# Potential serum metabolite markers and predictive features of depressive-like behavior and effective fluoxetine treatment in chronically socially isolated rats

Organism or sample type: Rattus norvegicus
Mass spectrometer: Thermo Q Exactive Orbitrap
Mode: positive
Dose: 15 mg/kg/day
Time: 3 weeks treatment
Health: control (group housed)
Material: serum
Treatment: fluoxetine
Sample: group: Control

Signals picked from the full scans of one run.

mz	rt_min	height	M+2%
134.096	1.72	4.2e5	-
195.112	1.72	3.1e5	-
299.138	1.72	2.4e5	-
151.086	1.72	2.4e5	-
283.128	1.72	1.8e5	-
246.133	1.72	1.7e5	-
135.091	1.72	1.6e5	-
412.214	1.72	1.2e5	-
202.107	1.78	1.3e6	-
184.096	1.78	9.3e5	-
130.086	1.78	3.6e5	-
96.044	1.78	1.8e5	-
171.112	1.78	1.5e5	-
132.055	1.78	5.4e4	-
141.113	1.78	5.0e4	-
299.159	1.78	3.7e4	-
328.320	1.78	3.2e4	-
168.038	1.83	1.2e6	-
146.980	1.83	7.8e5	-
74.096	1.83	4.4e5	-
178.089	1.83	4.3e5	-
114.091	1.83	4.3e5	-
135.055	1.83	3.6e5	-
133.076	1.83	2.4e5	-
79.029	1.83	2.4e5	-
480.331	1.83	1.6e5	-
160.096	1.83	1.6e5	-
430.293	1.83	1.6e5	-
269.094	1.83	1.4e5	-
121.076	1.83	1.4e5	-
205.133	1.83	1.3e5	-
80.049	1.83	1.2e5	-
182.117	1.83	1.1e5	-
67.029	1.83	3.4e4	-
230.247	1.83	2.6e4	-
476.305	1.88	3.7e5	-
219.112	1.88	3.3e5	-
110.060	1.88	3.0e5	-
255.064	1.88	1.5e5	-
245.149	1.88	1.4e5	-
280.172	1.88	1.0e5	-
167.081	1.88	1.0e5	-
165.076	1.88	7.3e4	-
131.162	1.88	2.6e4	-
130.065	1.94	1.1e6	-
104.107	1.94	7.1e5	-
687.375	1.94	2.3e5	-
102.055	1.94	2.1e5	-
448.253	1.94	1.4e5	-
83.052	1.94	9.6e4	-
82.042	1.94	4.9e4	-
199.180	1.94	3.3e4	-
127.050	2.00	1.3e6	-
84.057	2.00	6.5e5	-
125.107	2.00	4.8e5	-
224.093	2.00	4.5e5	-
173.128	2.00	3.5e5	-
115.054	2.00	2.5e5	-
143.118	2.00	2.3e5	-
199.107	2.00	2.1e5	-
138.091	2.00	1.2e5	-
102.066	2.00	1.2e5	-
370.367	2.00	1.2e5	-
176.037	2.00	1.0e5	-
390.335	2.00	6.4e4	-
182.036	2.00	5.8e4	-
152.062	2.00	5.8e4	-
428.209	2.00	5.8e4	-
82.052	2.00	5.4e4	-
458.211	2.00	5.4e4	-
179.025	2.00	4.8e4	-
607.421	2.00	3.4e4	-
632.369	2.00	3.3e4	-
226.042	2.00	3.2e4	-
251.185	2.00	3.1e4	-
89.042	2.00	3.0e4	-
105.044	2.00	2.6e4	-
124.088	2.00	2.2e4	-
163.030	2.05	1.1e6	24
189.046	2.05	9.4e5	29
408.203	2.05	9.2e5	-
245.091	2.05	8.3e5	-
60.045	2.05	5.7e5	-
221.110	2.05	5.2e5	-
165.046	2.05	4.5e5	-
225.081	2.05	4.3e5	-
501.334	2.05	3.8e5	-
263.102	2.05	3.6e5	-
64.016	2.05	3.5e5	-
151.031	2.05	3.1e5	32
129.069	2.05	3.0e5	-
410.200	2.05	3.0e5	-
141.010	2.05	2.2e5	-
140.026	2.05	2.2e5	-
484.307	2.05	2.2e5	-
248.083	2.05	2.2e5	-
520.331	2.05	2.1e5	-
154.077	2.05	1.9e5	-
180.101	2.05	1.9e5	-
155.081	2.05	1.7e5	-
